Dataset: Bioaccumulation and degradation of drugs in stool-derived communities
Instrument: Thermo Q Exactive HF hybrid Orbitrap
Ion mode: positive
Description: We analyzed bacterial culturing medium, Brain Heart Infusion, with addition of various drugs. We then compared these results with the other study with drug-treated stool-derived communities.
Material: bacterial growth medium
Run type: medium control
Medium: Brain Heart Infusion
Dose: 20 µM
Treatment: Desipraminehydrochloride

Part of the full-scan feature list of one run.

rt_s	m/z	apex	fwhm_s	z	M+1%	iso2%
20	72.0813	4.6e6	4	-	-	-
20	123.9645	4.4e6	1	-	-	-
20	142.9620	3.2e6	2	1	11	18
20	464.7227	2.7e6	2	1	15	21
20	140.9618	2.7e6	1	-	-	-
20	233.9149	2.4e6	1	-	-	-
20	142.9591	2.4e6	2	1	14	-
20	88.0761	1.8e6	1	-	-	-
20	235.9131	1.7e6	1	-	-	-
20	313.1439	1.5e6	2	-	-	-
20	98.0968	1.4e6	1	-	-	-
20	286.8916	1.3e6	2	-	-	-
20	366.7982	1.3e6	2	-	-	-
20	156.1496	1.3e6	1	-	-	-
20	137.1074	1.2e6	1	-	-	-
20	145.9792	1.2e6	1	-	-	-
20	100.9325	9.7e5	2	-	-	-
20	145.0140	9.5e5	1	-	-	-
20	95.9738	9.3e5	2	-	-	-
20	291.8844	8.8e5	2	-	-	-
20	130.0976	8.2e5	1	-	-	-
20	462.7276	7.5e5	1	-	-	-
20	141.9652	7.4e5	1	-	-	-
20	314.8497	6.8e5	2	-	-	-
20	117.1388	6.6e5	1	-	-	-
20	114.9643	6.2e5	2	-	-	-
20	144.9513	6.0e5	2	-	-	-
20	147.9775	5.8e5	1	-	-	-
20	96.9614	5.6e5	2	-	-	-
20	141.9896	5.5e5	1	-	-	-
20	368.7931	5.4e5	1	-	-	-
20	142.1227	5.1e5	2	-	-	-
20	163.9907	4.9e5	2	-	-	-
20	98.9695	4.0e5	1	-	-	-
20	141.9289	3.9e5	1	-	-	-
20	197.1285	3.3e5	2	-	-	-
21	285.8936	3.5e6	2	-	-	-
21	143.9592	2.9e6	2	-	-	-
21	118.0653	2.9e6	8	-	-	-
21	326.9201	2.5e6	3	-	-	-
21	336.8027	2.3e6	2	-	-	-
21	181.9883	2.2e6	7	-	-	-
21	223.9884	2.0e6	12	-	-	-
21	303.9041	1.8e6	2	-	-	-
21	364.7976	1.7e6	2	-	-	-
21	72.9376	1.7e6	2	-	-	-
21	505.7492	1.5e6	2	1	23	-
21	111.9686	1.5e6	1	-	-	-
21	161.9697	1.2e6	2	-	-	-
21	128.9509	1.1e6	2	-	-	-
21	107.0705	1.1e6	12	-	-	-
21	144.9755	9.6e5	2	-	-	-
21	327.9181	8.0e5	3	-	-	-
21	171.1492	7.9e5	14	-	-	-
21	177.9797	7.5e5	1	-	-	-
21	116.9721	7.0e5	2	-	-	-
21	130.9665	6.8e5	2	-	-	-
21	144.9769	6.6e5	2	-	-	-
21	377.8294	6.3e5	2	-	-	-
21	304.9026	5.8e5	1	-	-	-
21	125.9724	5.3e5	5	-	-	-
21	98.9618	5.0e5	2	-	-	-
21	212.0741	5.0e5	2	-	-	-
21	108.5178	4.4e5	2	-	-	-
21	112.9561	4.3e5	2	-	-	-
21	503.7536	4.3e5	2	-	-	-
21	163.9650	4.2e5	1	-	-	-
21	403.8289	4.0e5	2	-	-	-
21	384.8087	3.8e5	1	-	-	-
21	131.9300	3.4e5	1	-	-	-
21	140.9958	2.6e6	6	-	-	-
21	141.9834	1.9e6	6	-	-	-
21	125.0711	1.7e6	3	-	-	-
21	180.1595	1.3e6	13	-	-	-
21	332.9110	1.1e6	3	-	-	-
21	142.9912	1.1e6	6	-	-	-
21	188.9786	9.4e5	6	-	-	-
21	433.8192	9.0e5	2	-	-	-
21	419.3156	3.8e5	2	-	-	-
21	141.9522	3.8e5	4	-	-	-
21	160.9645	3.6e5	3	-	-	-
21	692.3454	1.6e6	1	1	36	60
21	166.0975	1.5e6	3	-	-	-
21	110.5221	1.3e6	2	-	-	-
21	536.1657	1.2e6	1	-	-	-
21	680.4802	1.2e6	2	1	45	-
21	708.5118	1.0e6	2	1	54	-
21	201.9911	8.5e5	3	-	-	-
21	663.4537	7.9e5	2	-	-	-
21	129.9587	6.7e5	7	-	-	-
21	202.1227	5.9e5	13	-	-	-
21	355.8763	5.7e5	2	-	-	-
21	400.8452	5.1e5	2	-	-	-
21	449.8144	3.5e5	2	-	-	-
21	185.9833	3.5e5	6	-	-	-
22	475.3105	6.8e5	2	-	-	-
22	207.1242	5.6e5	3	-	-	-
22	313.9289	3.7e5	3	-	-	-
22	628.5506	3.7e5	2	-	-	-
22	488.1938	1.4e6	2	-	-	-
